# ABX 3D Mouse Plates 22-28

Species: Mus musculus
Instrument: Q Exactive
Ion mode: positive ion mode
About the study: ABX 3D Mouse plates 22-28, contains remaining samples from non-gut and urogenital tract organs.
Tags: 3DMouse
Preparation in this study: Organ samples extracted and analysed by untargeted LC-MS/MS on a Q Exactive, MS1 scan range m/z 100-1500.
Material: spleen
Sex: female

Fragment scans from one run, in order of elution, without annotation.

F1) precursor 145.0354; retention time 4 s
122.0194 100
121.9663 15
104.0087 4
97.0075 5
84.9599 12

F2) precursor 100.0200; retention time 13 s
83.0145 7
82.0139 100
77.0086 29
59.9990 5
59.9409 5
58.9982 55
58.9538 4

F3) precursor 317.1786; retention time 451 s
317.1787 100
284.1023 1
201.1650 2
201.1262 2
149.1336 1
131.0863 5
119.0856 2
110.9759 1
105.0699 3
93.0701 2
91.0541 2
67.9763 1
56.9654 5

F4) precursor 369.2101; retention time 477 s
369.2100 100
164.8852 2
97.0522 2

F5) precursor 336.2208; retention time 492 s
331.2149 30
314.2075 9
313.2045 100
295.1937 24
56.9653 5

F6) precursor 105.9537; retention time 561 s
64.9277 100

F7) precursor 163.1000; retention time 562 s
163.0977 59
131.9741 31
122.0713 8
113.9637 100
105.0336 18
90.9478 8
72.9374 23

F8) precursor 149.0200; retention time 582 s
149.0235 100
121.0289 23
105.0333 6
56.9651 4

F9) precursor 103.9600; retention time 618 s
62.9295 100
60.0813 29
58.0655 5

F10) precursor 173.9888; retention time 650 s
132.0808 35
118.9675 100
111.8648 24
104.0601 23

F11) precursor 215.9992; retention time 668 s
173.9889 45
87.9771 100

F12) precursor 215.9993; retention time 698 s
173.9891 40
87.9771 100

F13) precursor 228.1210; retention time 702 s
228.2689 23
228.2320 21
228.1769 6
228.1215 100
227.1767 5
227.1297 5

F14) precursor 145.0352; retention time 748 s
126.9556 6
122.0193 100
121.9662 88
118.9672 9
104.0087 4
103.9554 10
97.0076 5
90.9477 5
84.9599 17
62.9295 12
